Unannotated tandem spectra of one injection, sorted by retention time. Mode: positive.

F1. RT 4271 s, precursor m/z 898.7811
mass/charge  Relative
-------------------------
549.4909     102
575.5176     102
577.5474     64
597.5308     41
599.5337     274
601.5392     209
603.5628     90
625.5367     79
627.5442     91
653.5779     53
863.7850     73
881.7633     999

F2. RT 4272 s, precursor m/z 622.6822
mass/charge  Relative
-------------------------
282.3291     143
298.3112     65
300.3386     655
323.3414     84
354.4243     85
356.4210     999
534.5584     42
604.7007     263
605.6702     300

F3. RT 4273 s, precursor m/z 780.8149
mass/charge  Relative
-------------------------
389.2532     128
392.3441     279
420.1454     109
509.4021     141
639.6710     158
673.9084     107
689.6570     129
697.7038     140
709.7660     171
715.8920     229
717.8318     239
724.7764     132
727.7813     215
729.8213     122
745.7048     675
761.9725     155
762.8421     999
763.7943     636

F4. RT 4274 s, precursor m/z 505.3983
mass/charge  Relative
-------------------------
109.0971     70
123.1368     110
137.1097     70
151.0937     120
165.1809     88
193.2062     119
235.2959     86
281.2454     76
323.2981     85
337.3326     136
351.3183     97
365.4199     105
379.4482     138
393.4046     148
421.4373     103
449.3830     99
487.4695     999
488.3945     79

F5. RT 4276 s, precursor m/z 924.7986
mass/charge  Relative
-------------------------
575.5546     114
577.5637     300
601.5606     51
603.5817     197
625.5678     346
627.5763     42
631.6263     73
651.5831     205
653.5946     105
889.8214     63
907.8143     999

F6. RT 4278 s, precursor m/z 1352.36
mass/charge  Relative
-------------------------
281.0283     264
283.0535     63
324.9424     141
326.9532     112
340.9688     415
341.9539     132
342.9487     120
355.0711     879
356.0374     385
357.0486     240
359.0173     73
415.0847     67
429.0764     999
430.0554     481
431.0370     349
503.0709     389
504.0764     214
505.0941     202

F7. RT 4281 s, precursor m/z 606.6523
mass/charge  Relative
-------------------------
294.3410     141
588.7271     999
589.7352     518

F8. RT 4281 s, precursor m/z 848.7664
mass/charge  Relative
-------------------------
521.4933     121
549.5102     999
575.5798     365
577.5235     608
603.5579     332
831.7559     230

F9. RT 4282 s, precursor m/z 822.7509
mass/charge  Relative
-------------------------
495.5031     134
521.5347     50
523.5233     754
549.5580     999
551.5225     398
577.5609     875
805.7458     163

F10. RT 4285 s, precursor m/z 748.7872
mass/charge  Relative
-------------------------
695.7675     124
713.7799     999
730.9254     111
731.8124     277

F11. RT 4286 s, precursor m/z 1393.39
mass/charge  Relative
-------------------------
606.5525     312
651.7713     377
738.7083     333
743.0408     322
756.6680     524
762.5855     460
765.6997     475
767.8005     636
783.8635     303
790.7094     428
811.0874     657
811.8931     743
1008.2838    336
1106.9927    428
1333.3293    478
1375.3531    999
1376.2888    918
1382.1367    480

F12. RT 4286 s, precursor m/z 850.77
mass/charge  Relative
-------------------------
521.5242     93
522.5785     133
523.5566     111
549.6228     302
550.6378     932
551.6015     955
552.6022     203
553.5889     215
575.6943     201
576.6570     685
577.6456     999
578.6111     602
579.5580     794
603.6618     69
604.6662     252
605.6309     398
833.0860     68
833.8908     476

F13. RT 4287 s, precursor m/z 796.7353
mass/charge  Relative
-------------------------
495.4686     289
523.5126     999
537.5287     93
551.5424     574
579.5514     155

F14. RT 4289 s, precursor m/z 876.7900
mass/charge  Relative
-------------------------
548.5560     46
549.5634     53
575.6432     256
576.6442     795
577.6207     999
578.5972     486
579.5604     517
601.6432     164
602.6354     632
603.6042     846
604.5878     261
605.5915     350
841.9142     118
859.0735     105
859.8862     949

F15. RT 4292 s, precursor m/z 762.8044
mass/charge  Relative
-------------------------
184.0729     999
185.0762     84

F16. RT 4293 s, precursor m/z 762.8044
mass/charge  Relative
-------------------------
184.0752     125
311.3342     43
451.2308     45
465.4759     40
577.5795     85
726.8678     52
727.8674     361
744.0881     84
744.9138     426
745.8298     999

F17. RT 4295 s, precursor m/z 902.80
mass/charge  Relative
-------------------------
601.6820     268
602.6730     863
603.6334     999
604.6443     397
605.6199     381
867.9186     106
885.1540     144
885.9342     877

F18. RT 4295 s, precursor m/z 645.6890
mass/charge  Relative
-------------------------
323.3109     69
351.2765     79
365.3557     89
379.4103     101
407.4228     106
421.4777     134
435.4633     124
463.4995     123
477.5593     151
491.4965     143
505.5574     144
519.5424     142
533.5418     104
547.5753     149
561.6470     132
575.5612     145
589.6262     148
627.6910     999

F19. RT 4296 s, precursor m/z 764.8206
mass/charge  Relative
-------------------------
689.8411     83
711.8874     206
729.8974     648
746.0223     43
747.0040     530
747.9090     999

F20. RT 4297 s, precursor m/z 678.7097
mass/charge  Relative
-------------------------
300.3089     44
323.3064     999
356.4151     224
660.7491     51
661.6937     58

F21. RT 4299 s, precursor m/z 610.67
mass/charge  Relative
-------------------------
296.9454     57
297.9123     75
352.8744     70
353.8984     127
592.0580     999

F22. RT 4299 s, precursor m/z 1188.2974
mass/charge  Relative
-------------------------
580.7816     918
581.6141     327
608.7892     999
609.5959     363

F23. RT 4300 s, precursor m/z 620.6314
mass/charge  Relative
-------------------------
95.0851      47
282.3150     66
298.3098     961
308.3308     52
326.3413     75
338.3776     232
352.3933     41
354.3726     999
382.4036     96

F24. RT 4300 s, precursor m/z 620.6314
mass/charge  Relative
-------------------------
282.3439     93
298.3369     846
308.3852     72
326.3964     192
338.4180     367
354.4202     999
364.4454     252
382.4336     718

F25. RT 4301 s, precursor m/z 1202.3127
mass/charge  Relative
-------------------------
594.8201     957
595.7007     159
608.8187     999
609.6620     156

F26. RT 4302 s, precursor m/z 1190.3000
mass/charge  Relative
-------------------------
296.3307     43
580.6384     429
581.6416     958
582.6445     626
583.6475     106
608.6694     420
609.6722     999
610.6755     685
611.6793     132

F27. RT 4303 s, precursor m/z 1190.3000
mass/charge  Relative
-------------------------
580.8563     472
581.7595     914
582.6916     424
608.8946     496
609.8077     999
610.7305     528

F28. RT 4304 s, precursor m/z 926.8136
mass/charge  Relative
-------------------------
575.5897     45
577.6094     54
599.6094     79
601.6226     80
603.6142     274
627.6320     566
629.6224     143
653.6661     40
655.6542     55
891.8780     112
909.8492     999

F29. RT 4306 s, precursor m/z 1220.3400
mass/charge  Relative
-------------------------
608.6700     155
609.6724     635
610.6756     999
611.6789     704
612.6827     208

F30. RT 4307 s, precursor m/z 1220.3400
mass/charge  Relative
-------------------------
608.8341     193
609.8520     831
610.7295     999
611.6229     733
612.6125     191

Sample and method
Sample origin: Homo sapiens
Acquired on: LTQ Orbitrap Velos
Time: 48 h
Material: primary human microvascular endothelial cells
Treatment: mock infection
Extract: MPLEx chloroform phase (lipids)
Method: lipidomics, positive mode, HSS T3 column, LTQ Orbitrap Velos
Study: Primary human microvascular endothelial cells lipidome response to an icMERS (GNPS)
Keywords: omics, lipidomics, MERS-CoV
Repository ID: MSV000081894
